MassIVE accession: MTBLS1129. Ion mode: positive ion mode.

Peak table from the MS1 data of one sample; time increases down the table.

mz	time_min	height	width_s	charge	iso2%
399.769	4.02	4.1e3	12	-	-
686.165	4.02	3.8e3	2	-	-
559.745	4.03	4.7e4	2	-	-
705.695	4.03	4.5e4	2	-	-
919.234	4.03	4.5e4	2	3	-
694.688	4.03	4.1e4	2	-	-
695.174	4.03	4.1e4	2	2	-
560.150	4.03	4.0e4	2	-	-
569.746	4.03	3.4e4	3	-	-
569.157	4.03	2.9e4	2	-	-
555.551	4.03	2.7e4	2	-	-
559.358	4.03	2.5e4	3	-	-
564.558	4.03	2.4e4	3	-	-
920.893	4.03	2.3e4	2	3	-
564.155	4.03	2.0e4	2	-	-
565.347	4.03	1.9e4	3	-	-
689.928	4.03	1.8e4	3	-	-
561.146	4.03	1.7e4	3	-	-
565.147	4.03	1.5e4	2	-	-
555.348	4.03	1.3e4	3	-	-
565.550	4.03	1.3e4	2	-	-
569.352	4.03	1.2e4	2	-	-
559.555	4.03	1.1e4	2	-	-
555.951	4.03	7.9e3	2	-	-
561.344	4.03	7.9e3	2	-	-
139.987	4.03	7.5e3	59	-	-
570.529	4.03	6.1e3	2	-	-
702.426	4.03	5.2e3	2	-	-
681.414	4.03	5.0e3	2	-	-
697.173	4.03	4.7e3	2	-	-
706.181	4.03	4.7e4	2	2	-
568.162	4.03	4.0e4	2	-	-
577.958	4.03	3.7e4	2	-	-
564.357	4.03	3.2e4	3	-	-
935.565	4.03	2.9e4	3	3	-
569.548	4.03	2.8e4	2	-	-
706.933	4.03	2.6e4	2	2	-
572.960	4.03	2.5e4	2	-	-
707.679	4.03	2.4e4	2	-	-
700.936	4.03	2.2e4	3	-	-
696.674	4.03	2.0e4	3	-	-
578.159	4.03	1.4e4	2	-	-
568.364	4.03	1.4e4	2	-	-
564.759	4.03	1.2e4	2	-	-
580.952	4.03	1.1e4	2	-	-
574.552	4.03	1.0e4	2	-	-
570.150	4.03	9.8e3	1	-	-
721.421	4.03	9.2e3	2	2	-
579.331	4.03	8.6e3	2	-	-
701.437	4.03	8.4e3	3	-	-
572.147	4.03	7.3e3	3	-	-
937.219	4.03	6.7e3	1	3	-
573.730	4.03	6.0e3	2	-	-
582.532	4.03	5.9e3	2	-	-
563.340	4.03	4.9e3	2	-	-
576.971	4.04	4.6e4	3	-	-
950.240	4.04	3.7e4	2	3	-
578.754	4.04	3.5e4	2	-	-
717.939	4.04	3.2e4	2	2	-
573.363	4.04	2.7e4	2	-	-
711.943	4.04	2.6e4	2	-	-
574.154	4.04	2.6e4	2	1	-
582.752	4.04	1.9e4	2	-	-
573.952	4.04	1.8e4	2	-	-
573.565	4.04	1.5e4	2	-	-
952.222	4.04	1.5e4	2	-	-
578.954	4.04	1.4e4	2	-	-
711.690	4.04	1.4e4	2	2	-
589.756	4.04	1.3e4	3	-	-
700.688	4.04	1.2e4	2	2	-
589.955	4.04	1.2e4	2	-	-
718.190	4.04	1.1e4	2	-	-
562.945	4.04	9.1e3	2	-	-
724.439	4.04	9.1e3	2	-	-
583.359	4.04	8.9e3	2	-	-
712.444	4.04	8.5e3	2	-	-
952.562	4.04	8.2e3	2	-	-
710.166	4.04	7.5e3	2	-	-
563.144	4.04	7.0e3	2	-	-
956.224	4.04	6.8e3	1	-	-
554.139	4.04	6.2e3	1	-	-
692.420	4.04	5.6e3	2	-	-
586.765	4.04	4.6e4	2	-	-
587.560	4.04	4.2e4	3	-	-
582.167	4.04	3.9e4	2	-	-
964.913	4.04	3.9e4	2	3	-
573.161	4.04	3.8e4	2	-	-
581.766	4.04	3.3e4	2	-	-
722.948	4.04	2.9e4	3	-	-
582.956	4.04	2.8e4	2	-	-
582.365	4.04	2.0e4	2	-	-
583.157	4.04	2.0e4	2	-	-
586.965	4.04	1.8e4	2	-	-
574.352	4.04	1.6e4	2	-	-
598.759	4.04	1.5e4	2	-	-
598.959	4.04	1.3e4	1	-	-
966.569	4.04	1.2e4	2	3	-
571.748	4.04	1.2e4	2	-	-
566.349	4.04	1.1e4	2	-	-
571.951	4.04	9.2e3	2	-	-
970.570	4.04	8.8e3	1	-	-
721.168	4.04	8.8e3	2	2	-
588.136	4.04	8.5e3	2	-	-
953.870	4.04	7.2e3	1	-	-
955.902	4.04	6.0e3	2	-	-
719.914	4.04	5.9e3	2	-	-
732.926	4.04	5.6e3	1	-	-
703.429	4.04	5.2e3	1	-	-
979.590	4.05	4.7e4	2	3	-
728.946	4.05	3.2e4	2	2	-
585.971	4.05	2.8e4	3	-	-
729.690	4.05	2.6e4	3	-	-
591.963	4.05	2.6e4	2	-	-
591.564	4.05	2.3e4	2	-	-
595.769	4.05	2.0e4	2	-	-
607.565	4.05	2.0e4	2	-	-
598.561	4.05	1.6e4	3	-	-
580.755	4.05	1.5e4	2	-	-
722.693	4.05	1.5e4	2	2	-
580.557	4.05	1.3e4	2	-	-
575.354	4.05	1.2e4	2	-	-
607.764	4.05	1.2e4	2	-	-
592.164	4.05	1.2e4	1	-	-
734.460	4.05	9.7e3	2	-	-
732.442	4.05	9.3e3	2	-	-
985.240	4.05	8.8e3	2	3	-
599.145	4.05	8.7e3	1	-	-
972.942	4.05	8.2e3	1	-	-
588.538	4.05	6.6e3	2	-	-
730.921	4.05	6.4e3	1	-	-
587.937	4.05	5.9e3	1	-	-
730.673	4.05	5.8e3	1	-	-
590.972	4.05	4.0e4	2	-	-
739.954	4.05	3.4e4	2	2	-
590.570	4.05	3.3e4	2	-	-
591.762	4.05	3.3e4	2	1	-
594.775	4.05	3.2e4	3	-	-
740.697	4.05	3.2e4	3	-	-
733.953	4.05	2.4e4	3	-	-
591.174	4.05	2.3e4	2	-	-
734.206	4.05	1.9e4	3	-	-
607.366	4.05	1.7e4	3	-	-
981.239	4.05	1.3e4	1	3	-
584.159	4.05	1.3e4	2	-	-
983.226	4.05	1.2e4	2	-	-
744.706	4.05	1.2e4	2	-	-
733.699	4.05	1.2e4	3	-	-
596.942	4.05	1.1e4	2	-	-
714.433	4.05	1.0e4	3	-	-
608.948	4.05	9.1e3	2	-	-
987.607	4.05	9.0e3	2	-	-
983.559	4.05	8.8e3	1	-	-
968.218	4.05	8.8e3	1	3	-
600.142	4.05	8.5e3	2	-	-
741.928	4.05	7.9e3	1	-	-
732.172	4.05	7.8e3	2	2	-
994.267	4.06	4.8e4	2	3	-
599.780	4.06	4.7e4	2	-	-
750.960	4.06	3.9e4	2	2	-
599.375	4.06	3.8e4	2	-	-
600.567	4.06	3.7e4	2	1	-
751.702	4.06	3.4e4	3	-	-
744.960	4.06	3.0e4	3	2	-
599.978	4.06	2.7e4	2	-	-
604.573	4.06	2.6e4	2	-	-
600.367	4.06	2.6e4	2	-	-
600.767	4.06	2.4e4	2	-	-
616.369	4.06	2.2e4	2	-	-
745.213	4.06	1.8e4	2	-	-
589.358	4.06	1.7e4	2	-	-
616.170	4.06	1.6e4	3	-	-
583.958	4.06	1.5e4	2	-	-
589.561	4.06	1.5e4	2	-	-
754.440	4.06	1.3e4	2	2	-
600.969	4.06	1.3e4	1	-	-
507.141	4.06	1.3e4	2	-	-
995.923	4.06	1.3e4	1	3	-
997.896	4.06	1.3e4	2	-	-
743.181	4.06	1.2e4	2	2	-
503.479	4.06	1.1e4	2	-	-
998.235	4.06	1.1e4	2	-	-
752.935	4.06	1.0e4	1	-	-
597.342	4.06	9.0e3	2	-	-
761.966	4.06	4.4e4	2	2	-
603.581	4.06	4.1e4	3	-	-
609.372	4.06	3.5e4	2	1	-
613.377	4.06	2.7e4	2	-	-
609.172	4.06	2.6e4	2	-	-
609.574	4.06	2.6e4	2	-	-
598.166	4.06	2.1e4	2	-	-
625.179	4.06	2.1e4	2	-	-
756.221	4.06	2.0e4	2	-	-
592.967	4.06	1.9e4	2	-	-
614.755	4.06	1.8e4	2	-	-
514.481	4.06	1.7e4	2	-	-
598.366	4.06	1.6e4	2	-	-
510.815	4.06	1.5e4	2	-	-
605.963	4.06	1.5e4	2	-	-
506.313	4.06	1.4e4	3	-	-
755.714	4.06	1.4e4	2	-	-
503.306	4.06	1.4e4	3	3	-
506.145	4.06	1.3e4	2	3	-
754.182	4.06	1.3e4	1	2	-
617.757	4.06	1.3e4	2	-	-
609.775	4.06	1.2e4	1	-	-
757.459	4.06	6.7e3	2	-	-
612.386	4.07	4.6e4	2	-	-
608.177	4.07	3.6e4	2	-	-
762.712	4.07	3.6e4	3	-	-
622.185	4.07	3.6e4	2	-	-
608.783	4.07	2.8e4	2	-	-
513.653	4.07	2.7e4	2	-	-
755.965	4.07	2.5e4	3	2	-
633.980	4.07	1.9e4	1	-	-
610.574	4.07	1.8e4	2	-	-
765.446	4.07	1.8e4	2	-	-
601.771	4.07	1.8e4	2	-	-
626.562	4.07	1.4e4	2	-	-
763.946	4.07	1.2e4	1	-	-
774.951	4.07	1.2e4	1	-	-
512.662	4.07	9.9e3	1	3	-
621.194	4.07	5.0e4	2	-	-
616.986	4.07	4.9e4	2	-	-
520.991	4.07	4.1e4	2	-	-
618.180	4.07	4.0e4	2	-	-
520.824	4.07	3.4e4	3	3	-
617.589	4.07	3.4e4	2	-	-
773.716	4.07	3.4e4	2	-	-
766.975	4.07	3.1e4	3	2	-
617.976	4.07	2.6e4	2	-	-
520.167	4.07	2.5e4	2	3	-
518.153	4.07	2.4e4	3	-	-
767.226	4.07	2.3e4	2	-	-
607.172	4.07	2.2e4	2	-	-
513.483	4.07	2.1e4	3	3	-
606.969	4.07	2.0e4	2	-	-
776.451	4.07	1.9e4	2	2	-
517.328	4.07	1.9e4	2	-	-
521.325	4.07	1.7e4	1	3	-
623.559	4.07	1.6e4	2	-	-
510.648	4.07	1.5e4	2	3	-
765.198	4.07	1.5e4	2	-	-
520.003	4.07	1.5e4	2	3	-
776.200	4.07	1.4e4	2	2	-
618.579	4.07	1.4e4	1	-	-
517.500	4.07	1.4e4	2	-	-
774.220	4.07	1.4e4	1	-	-
515.144	4.07	1.0e4	2	-	-
529.158	4.08	4.7e4	2	-	-
626.982	4.08	4.6e4	2	1	-
626.393	4.08	4.3e4	3	-	-
625.792	4.08	4.2e4	2	-	-
527.506	4.08	4.2e4	2	3	-
527.671	4.08	4.0e4	3	-	-
784.720	4.08	3.4e4	2	2	-
627.185	4.08	3.4e4	2	-	-
528.989	4.08	3.1e4	2	3	-
773.467	4.08	3.1e4	2	2	-
618.381	4.08	2.9e4	2	-	-
630.990	4.08	2.8e4	2	-	-
521.823	4.08	2.8e4	2	3	-
619.179	4.08	2.8e4	2	-	-
524.668	4.08	2.6e4	2	3	-
626.785	4.08	2.5e4	2	-	-
778.234	4.08	2.0e4	2	-	-
624.979	4.08	2.0e4	3	-	-
615.978	4.08	1.9e4	2	-	-
623.358	4.08	1.9e4	2	-	-
517.986	4.08	1.9e4	2	3	-
627.384	4.08	1.8e4	1	-	-
787.207	4.08	1.6e4	1	2	-
632.363	4.08	1.5e4	2	-	-
518.983	4.08	1.1e4	2	-	-
505.974	4.08	8.5e3	2	-	-
528.160	4.08	5.0e4	3	3	-
635.197	4.08	4.0e4	2	-	-
534.674	4.08	3.9e4	3	2	-
536.008	4.08	3.9e4	3	-	-
532.658	4.08	3.6e4	3	3	-
795.725	4.08	3.1e4	3	-	-
525.492	4.08	3.0e4	2	-	-
639.795	4.08	2.8e4	2	-	-
635.588	4.08	2.5e4	2	-	-
525.324	4.08	2.5e4	1	3	-
619.380	4.08	2.5e4	2	-	-
795.478	4.08	2.5e4	2	2	-
615.775	4.08	2.3e4	2	-	-
624.582	4.08	2.3e4	2	-	-
527.334	4.08	2.1e4	2	2	-
798.464	4.08	2.0e4	2	-	-
777.980	4.08	2.0e4	2	-	-
642.587	4.08	2.0e4	2	-	-
789.240	4.08	1.9e4	2	-	-
633.784	4.08	1.9e4	3	-	-
520.655	4.08	1.8e4	2	-	-
530.153	4.08	1.8e4	2	-	-
524.502	4.08	1.8e4	2	2	-
634.366	4.08	1.7e4	1	-	-
651.593	4.08	1.7e4	2	-	-
632.563	4.08	1.4e4	2	-	-
543.341	4.09	4.5e4	3	3	-
634.597	4.09	4.3e4	2	-	-
635.789	4.09	4.0e4	2	-	-
532.826	4.09	3.8e4	2	3	-
532.008	4.09	3.8e4	2	-	-
635.990	4.09	3.7e4	2	-	-
536.328	4.09	3.7e4	2	3	-
540.000	4.09	3.6e4	3	3	-
640.590	4.09	3.5e4	2	-	-
648.600	4.09	3.3e4	2	-	-
644.393	4.09	3.1e4	2	-	-
644.795	4.09	2.9e4	2	-	-
806.979	4.09	2.9e4	2	-	-
628.187	4.09	2.7e4	2	-	-
633.588	4.09	2.7e4	2	-	-
788.987	4.09	2.4e4	3	-	-
535.340	4.09	2.4e4	2	-	-
540.499	4.09	2.0e4	2	-	-
798.213	4.09	2.0e4	1	-	-
536.831	4.09	1.8e4	2	-	-
660.398	4.09	1.6e4	2	-	-
640.969	4.09	1.5e4	2	-	-
546.166	4.09	1.4e4	1	-	-
652.976	4.09	1.3e4	1	-	-
545.997	4.09	1.3e4	1	-	-
531.158	4.09	1.2e4	2	-	-
796.961	4.09	1.2e4	1	-	-
540.166	4.09	4.9e4	3	1	-
547.502	4.09	4.7e4	2	1	-
653.401	4.09	4.5e4	2	1	-
643.401	4.09	4.4e4	2	-	-
539.345	4.09	3.9e4	2	3	-
644.595	4.09	3.8e4	2	-	-
657.403	4.09	3.8e4	2	-	-
644.004	4.09	3.5e4	2	-	-
539.173	4.09	3.2e4	2	3	-
636.792	4.09	3.0e4	2	-	-
541.000	4.09	3.0e4	3	-	-
636.991	4.09	2.6e4	1	-	-
633.384	4.09	2.4e4	2	-	-
537.155	4.09	2.1e4	2	-	-
669.204	4.09	1.9e4	1	-	-
811.255	4.09	1.8e4	2	-	-
531.836	4.09	1.8e4	2	2	-
651.974	4.09	1.7e4	2	-	-
809.220	4.09	1.7e4	1	2	-
660.585	4.09	1.5e4	1	-	-
533.827	4.09	1.5e4	2	-	-
816.999	4.10	4.4e4	3	2	-
652.207	4.10	4.0e4	2	-	-
652.809	4.10	3.7e4	2	-	-
653.599	4.10	3.5e4	2	1	-
658.203	4.10	3.4e4	2	-	-
817.737	4.10	3.2e4	2	-	-
546.515	4.10	3.2e4	2	3	-
544.662	4.10	3.1e4	2	1	-
666.212	4.10	3.1e4	2	-	-
653.198	4.10	3.0e4	2	-	-
551.506	4.10	2.9e4	2	2	-
645.796	4.10	2.8e4	2	-	-
810.999	4.10	2.6e4	3	2	-
548.163	4.10	2.5e4	1	2	-
642.191	4.10	2.3e4	2	-	-
651.394	4.10	2.1e4	2	-	-
820.479	4.10	2.1e4	2	-	-
642.393	4.10	2.0e4	1	-	-
660.783	4.10	1.9e4	1	-	-
658.582	4.10	1.8e4	1	-	-
547.507	4.10	4.9e4	3	1	-
547.337	4.10	4.5e4	3	3	-
554.674	4.10	4.4e4	3	3	-
661.616	4.10	3.9e4	2	-	-
667.008	4.10	3.8e4	2	-	-
662.204	4.10	3.7e4	3	1	-
559.170	4.10	3.6e4	2	3	-
662.406	4.10	3.2e4	2	-	-
552.165	4.10	3.0e4	2	-	-
828.744	4.10	2.8e4	2	-	-
660.002	4.10	2.7e4	2	-	-
559.668	4.10	2.4e4	1	2	-
553.169	4.10	2.3e4	2	2	-
651.196	4.10	2.3e4	2	-	-
667.588	4.10	2.3e4	2	-	-
828.991	4.10	2.2e4	1	-	-
650.997	4.10	2.1e4	2	-	-
538.158	4.10	1.8e4	2	-	-
667.789	4.10	1.8e4	1	-	-
575.517	4.10	1.8e4	1	-	-
669.588	4.10	1.7e4	2	-	-
658.783	4.10	1.7e4	2	-	-
831.232	4.10	1.5e4	1	2	-
838.264	4.11	5.0e4	2	2	-
561.185	4.11	3.6e4	2	-	-
671.009	4.11	3.5e4	2	1	-
555.673	4.11	3.4e4	2	-	-
558.844	4.11	3.3e4	2	2	-
675.016	4.11	3.2e4	2	-	-
683.822	4.11	3.1e4	2	-	-
839.750	4.11	3.0e4	2	-	-
675.812	4.11	2.8e4	2	-	-
